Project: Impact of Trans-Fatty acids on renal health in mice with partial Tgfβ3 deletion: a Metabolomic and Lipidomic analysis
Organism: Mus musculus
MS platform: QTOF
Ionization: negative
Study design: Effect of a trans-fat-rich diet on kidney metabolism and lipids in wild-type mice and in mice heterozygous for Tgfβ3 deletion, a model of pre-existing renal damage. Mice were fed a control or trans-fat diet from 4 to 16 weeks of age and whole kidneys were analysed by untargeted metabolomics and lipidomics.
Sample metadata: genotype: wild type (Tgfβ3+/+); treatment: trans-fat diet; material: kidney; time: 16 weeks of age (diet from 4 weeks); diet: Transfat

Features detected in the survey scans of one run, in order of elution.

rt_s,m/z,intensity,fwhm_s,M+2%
674,255.942,1.5e3,251,-
674,292.983,1.0e3,12,-
677,533.023,3.2e3,255,-
677,846.501,1.9e3,16,-
680,627.500,1.7e3,11,-
680,841.501,1.6e3,32,-
681,881.523,1.1e3,32,-
682,890.473,1.8e3,28,-
683,256.953,1.1e3,19,-
684,685.529,2.9e3,28,-
684,974.603,2.8e3,13,21
684,860.611,2.2e3,15,-
685,959.526,2.0e3,14,-
685,891.478,1.7e3,29,-
686,817.502,3.0e3,31,-
688,793.502,2.2e3,39,-
688,831.094,1.5e3,295,-
689,814.541,2.2e3,32,-
689,310.931,1.3e3,146,-
691,714.553,1.3e3,12,-
692,760.557,2.1e3,14,-
692,368.006,1.1e3,167,-
692,794.506,1.1e3,38,-
696,355.987,1.8e3,253,-
696,225.005,1.1e3,85,-
696,300.937,1.1e3,215,-
698,180.917,1.9e3,174,-
701,596.011,2.1e3,246,-
702,158.979,3.5e3,448,-
702,765.575,1.9e3,25,-
702,289.907,1.1e3,94,-
702,375.844,1.1e3,270,-
703,818.067,2.3e3,251,-
703,295.993,2.2e3,255,-
703,236.950,1.3e3,108,-
705,352.859,3.5e3,112,-
705,281.967,1.5e3,48,-
708,764.564,1.2e3,20,-
708,292.984,1.1e3,22,-
709,263.867,1.3e3,175,-
709,292.982,1.0e3,41,-
710,327.185,1.2e3,27,-
711,763.560,2.5e3,21,-
711,413.003,1.8e3,255,-
713,880.085,1.2e3,207,-
714,374.955,3.6e3,163,-
714,401.975,1.1e3,243,-
715,352.859,3.5e3,126,-
715,444.020,1.4e3,283,-
715,395.983,9.8e2,238,-
716,449.971,2.4e3,163,-
716,598.008,1.5e3,246,-
716,402.976,1.2e3,244,-
716,630.961,9.9e2,141,-
717,326.903,1.5e3,136,-
717,129.867,1.2e3,70,-
718,330.954,2.7e3,166,-
720,448.976,1.8e3,172,-
720,426.891,1.1e3,380,-
720,477.067,1.0e3,40,-
721,162.839,1.4e3,52,-
721,365.922,1.0e3,36,-
722,521.992,3.2e3,165,-
722,376.951,1.7e3,162,-
723,465.920,1.6e3,244,-
724,236.950,1.3e3,85,-
724,226.967,1.1e3,212,-
725,523.989,1.8e3,165,-
725,258.916,1.2e3,85,-
727,597.011,1.3e3,235,-
727,218.885,1.2e3,45,-
727,327.185,1.0e3,32,-
728,102.934,2.6e3,237,-
728,256.935,1.9e3,168,-
728,698.558,1.2e3,14,-
729,878.088,1.4e3,197,-
729,292.985,1.2e3,6,-
729,194.923,9.6e2,62,-
730,293.987,3.1e3,253,-
730,222.976,9.8e2,25,-
731,221.975,1.3e3,16,-
733,669.383,1.3e3,25,-
735,534.490,1.7e3,14,-
736,879.088,1.1e3,219,-
737,301.932,2.1e3,160,-
738,265.972,2.9e3,294,-
738,582.502,1.8e3,15,-
738,771.564,1.4e3,15,-
738,456.008,1.1e3,252,-
739,670.029,1.7e3,251,-
739,160.842,1.3e3,120,-
739,798.528,1.2e3,35,-
739,172.867,1.1e3,48,-
740,867.518,3.1e3,27,-
741,381.987,3.0e3,283,-
742,808.509,1.1e3,27,-
744,296.992,1.4e3,226,-
744,815.106,1.0e3,294,-
745,221.974,1.4e3,9,-
746,961.480,2.3e3,24,-
746,807.505,2.1e3,22,-
747,843.516,3.0e3,32,-
747,847.490,2.2e3,26,-
747,951.526,2.2e3,29,-
748,906.538,1.4e3,24,-
748,805.523,9.9e2,34,-
749,915.476,3.3e3,24,-
749,960.475,2.8e3,25,-
749,945.509,1.8e3,26,-
749,890.489,1.4e3,20,-
749,1028.461,1.2e3,31,-
749,743.487,1.1e3,41,-
749,880.515,1.1e3,23,-
749,831.509,1.1e3,30,-
749,1009.419,1.0e3,30,-
750,219.968,2.7e3,291,-
750,739.535,1.7e3,26,-
750,914.470,1.7e3,23,-
750,963.483,1.3e3,20,-
750,1051.450,1.2e3,30,-
750,863.538,1.0e3,28,-
751,830.094,2.8e3,294,-
751,764.556,2.0e3,24,-
751,814.105,1.3e3,303,-
752,884.543,3.4e3,25,-
752,738.538,1.8e3,27,-
752,983.462,1.8e3,27,-
752,568.495,1.1e3,14,-
753,879.514,2.9e3,23,-
753,946.503,1.5e3,28,-
753,861.545,1.4e3,25,-
753,952.529,1.1e3,31,-
754,311.962,1.6e3,225,-
754,982.457,1.5e3,37,-
754,1029.466,1.3e3,26,46
754,848.493,1.2e3,21,-
755,842.492,1.3e3,30,-
756,775.533,1.9e3,56,-
756,123.005,1.2e3,46,-
759,822.538,2.1e3,15,-
760,608.039,2.0e3,287,-
760,386.983,1.6e3,245,-
760,150.009,9.7e2,29,-
761,398.034,1.0e3,138,-
764,307.969,1.0e3,192,-
764,236.953,1.0e3,10,-
766,760.492,3.6e3,27,-
766,795.517,3.0e3,33,-
766,738.499,1.4e3,28,-
769,712.492,3.7e3,32,-
770,370.003,3.6e3,255,-
770,236.969,9.9e2,35,-
771,299.027,1.2e3,117,-
771,461.003,1.0e3,106,-
771,183.011,9.9e2,28,-
772,221.975,1.3e3,26,-
773,170.870,1.1e3,32,-
774,129.936,9.8e2,367,-
775,451.969,1.1e3,72,-
775,241.058,1.0e3,115,-
777,925.505,1.7e3,18,-
779,534.020,2.2e3,249,-
779,131.951,1.0e3,25,-
779,61.989,9.9e2,15,-
781,182.897,1.1e3,64,-
782,327.184,1.1e3,117,-
782,327.959,1.0e3,32,-
783,841.523,3.1e3,19,-
783,720.490,2.6e3,27,-
783,225.916,1.5e3,105,-
784,494.878,1.1e3,264,-
786,283.009,1.2e3,13,-
787,721.496,1.0e3,22,-
788,473.400,1.4e3,61,-
788,281.967,1.1e3,17,-
788,694.481,1.0e3,19,-
788,654.299,1.0e3,49,-
788,188.947,9.9e2,25,-
788,289.907,9.7e2,21,-
789,288.936,1.3e3,68,-
789,832.545,1.1e3,33,-
791,806.540,1.4e3,19,-
791,160.842,1.3e3,75,-
791,650.348,9.7e2,39,-
792,114.988,2.8e3,453,-
793,467.917,1.1e3,243,-
795,129.867,1.2e3,61,-
795,666.068,1.1e3,269,-
795,225.005,1.0e3,55,-
797,339.988,3.3e3,254,-
797,898.559,2.9e3,25,-
797,854.494,1.5e3,22,-
797,896.081,1.0e3,127,-
798,892.086,2.4e3,138,-
798,248.963,1.4e3,64,-
800,751.585,1.7e3,19,-
800,145.897,1.2e3,139,-
801,688.492,2.8e3,26,-
801,868.537,2.0e3,65,-
802,142.897,1.0e3,273,-
803,150.963,1.2e3,122,-
804,793.509,1.4e3,24,-
804,873.159,1.4e3,75,-
804,689.496,1.3e3,25,-
804,942.546,1.2e3,27,-
804,895.597,1.1e3,14,-
805,952.106,1.5e3,88,-
806,661.370,1.4e3,13,74
806,841.562,1.2e3,24,-
806,829.488,9.7e2,8,-
807,664.448,2.1e3,11,58
807,679.432,1.3e3,15,-
807,189.932,1.1e3,67,-
807,164.895,1.0e3,132,-
808,572.481,3.3e3,12,36
808,650.498,2.1e3,12,-
808,652.475,1.9e3,13,-
808,749.414,1.3e3,12,-
808,137.899,1.2e3,155,-
809,258.917,1.3e3,51,-
809,672.027,1.2e3,252,-
809,953.105,1.1e3,80,-
810,874.145,1.5e3,151,-
811,585.520,1.2e3,9,-
811,797.533,1.1e3,29,-
812,908.535,1.7e3,22,-
812,131.951,9.8e2,17,-
813,895.083,1.4e3,102,-
813,371.005,1.1e3,251,-
813,793.606,9.8e2,8,-
816,761.576,3.1e3,21,-
816,893.086,1.9e3,128,-
817,791.589,1.4e3,18,-
818,747.512,2.1e3,32,-
819,907.532,2.9e3,21,-
819,990.029,2.6e3,14,-
819,256.935,1.5e3,18,-
820,822.537,2.5e3,21,-
820,953.498,1.6e3,32,-
820,218.884,1.2e3,9,-
821,1013.032,1.1e3,16,-
821,789.532,1.1e3,37,-
821,226.966,1.0e3,16,-
822,990.529,3.2e3,13,-
822,236.951,1.2e3,55,-
822,983.457,1.2e3,17,-
822,954.102,1.1e3,78,-
823,951.519,3.1e3,18,-
823,922.478,1.6e3,29,-
823,976.426,9.8e2,31,-
824,908.436,3.1e3,13,28
825,760.549,2.7e3,23,-
825,894.083,2.3e3,103,-
825,907.431,1.9e3,16,-
825,682.057,1.9e3,195,-
825,1013.522,1.7e3,22,-
825,842.529,1.2e3,14,-
825,784.547,1.1e3,28,-
826,1027.508,2.6e3,24,27
826,890.116,1.3e3,199,-
826,832.510,1.2e3,24,-
826,899.486,1.0e3,23,-
827,997.494,1.3e3,33,-
827,1064.477,1.3e3,27,-
827,158.892,1.2e3,79,-
828,986.533,3.0e3,18,-
828,607.041,2.7e3,286,-
828,840.530,1.6e3,15,-
828,150.009,1.0e3,33,-
829,888.121,2.0e3,160,-
829,923.482,1.1e3,23,-
830,996.489,2.3e3,19,-
830,201.896,1.1e3,89,-
830,859.432,1.1e3,17,-
830,1000.499,9.7e2,8,-
831,981.514,1.4e3,41,-
831,860.437,1.2e3,18,-
831,850.484,1.0e3,16,-
832,952.424,2.1e3,20,41
832,951.419,1.6e3,20,-
832,145.897,1.3e3,303,-
833,868.465,1.7e3,18,-
833,836.480,1.1e3,10,-
833,925.442,1.1e3,16,-
833,872.476,1.0e3,18,-
834,720.496,3.3e3,25,-
834,105.014,2.8e3,124,-
834,867.541,2.2e3,26,-
834,869.458,2.0e3,18,-
834,997.421,9.7e2,13,-
835,902.545,2.0e3,40,-
835,942.469,1.3e3,23,-
835,1020.411,1.1e3,18,-
836,832.555,1.4e3,18,-
836,952.498,1.1e3,27,-
837,875.486,2.3e3,21,-
837,937.609,2.1e3,13,-
837,854.555,1.6e3,9,-
837,1007.531,1.3e3,37,-
838,938.534,3.4e3,32,-
838,1000.531,2.5e3,14,-
838,1000.042,2.1e3,12,-
838,804.479,1.5e3,32,-
838,940.537,1.3e3,34,-
838,303.232,1.2e3,16,-
838,1017.482,1.1e3,31,-
839,1023.045,1.2e3,11,-
839,965.524,1.2e3,31,-
839,817.537,1.1e3,22,-
839,775.541,9.9e2,33,-
840,165.939,2.2e3,119,-
840,736.549,2.1e3,30,-
840,794.530,1.1e3,31,-
841,1003.510,3.3e3,27,26
841,972.490,2.7e3,31,65
841,980.510,2.6e3,37,-
841,758.498,2.3e3,37,-
841,963.537,1.8e3,29,-
842,950.491,1.9e3,36,-
842,854.527,1.7e3,16,-
842,1040.478,1.6e3,29,67
842,819.542,1.5e3,33,-
842,1085.471,1.2e3,27,-
842,989.510,1.1e3,28,-
843,816.533,2.0e3,27,-
843,221.025,1.8e3,137,-
843,889.123,1.6e3,132,-
843,957.516,1.0e3,19,-
844,584.526,1.7e3,11,-
844,878.527,1.5e3,19,-
844,1031.531,1.0e3,27,-
845,979.508,3.5e3,32,-
845,962.534,3.5e3,27,-
845,948.490,3.3e3,32,-
845,737.552,1.2e3,24,-
845,244.973,1.1e3,65,-
845,151.923,1.0e3,37,-
846,939.536,1.9e3,33,-
846,932.514,1.6e3,32,-
846,823.564,1.6e3,26,-
846,1016.479,1.6e3,34,-
846,1024.503,1.0e3,47,-
847,759.502,1.1e3,41,-
847,262.859,1.0e3,30,-
847,1018.482,1.0e3,27,-
848,921.611,1.7e3,19,-
848,949.153,1.2e3,67,-
849,962.136,2.1e3,123,-
849,243.890,1.6e3,84,-
849,968.105,1.1e3,41,-
850,608.525,2.4e3,17,-
850,352.859,2.4e3,14,-
850,1013.050,1.6e3,9,-
850,696.497,1.3e3,39,-
850,837.560,1.2e3,20,-
851,901.577,1.4e3,15,-
852,521.993,1.1e3,14,-
852,1036.551,1.0e3,10,-
852,198.892,9.8e2,17,-
853,723.510,2.1e3,28,-
853,209.928,1.7e3,52,-
853,950.149,1.2e3,68,-
854,858.562,3.0e3,20,-
854,310.965,2.4e3,293,-
854,900.574,2.3e3,17,-
854,948.152,1.7e3,48,-
854,740.085,1.2e3,30,-
855,786.564,3.1e3,29,-
855,822.562,2.9e3,24,-
855,838.500,1.9e3,22,-
856,253.919,3.2e3,144,-
856,934.451,3.2e3,17,38
856,933.447,2.4e3,16,-
856,256.935,1.3e3,18,-
857,199.900,2.4e3,127,-
857,963.135,1.9e3,58,-
857,967.106,1.2e3,114,-
857,798.561,1.0e3,14,-
858,163.923,3.1e3,118,-
858,1002.439,1.2e3,18,-
858,919.471,9.8e2,21,-
859,672.497,1.7e3,22,-
859,906.110,1.6e3,72,-
859,129.936,1.1e3,20,-
859,918.473,1.0e3,24,-
860,743.539,2.7e3,49,-
860,494.969,1.2e3,190,-
861,944.561,1.9e3,33,-
862,861.580,3.3e3,25,-
862,888.453,1.4e3,20,-
862,877.500,1.2e3,21,-
863,1047.432,9.7e2,22,-
864,885.447,2.4e3,23,-
864,870.482,9.7e2,16,-
865,925.496,2.0e3,36,-
865,992.479,1.6e3,37,-
865,862.582,1.3e3,21,-
866,876.498,2.1e3,28,-
866,99.945,9.8e2,11,-
866,789.625,9.8e2,7,-
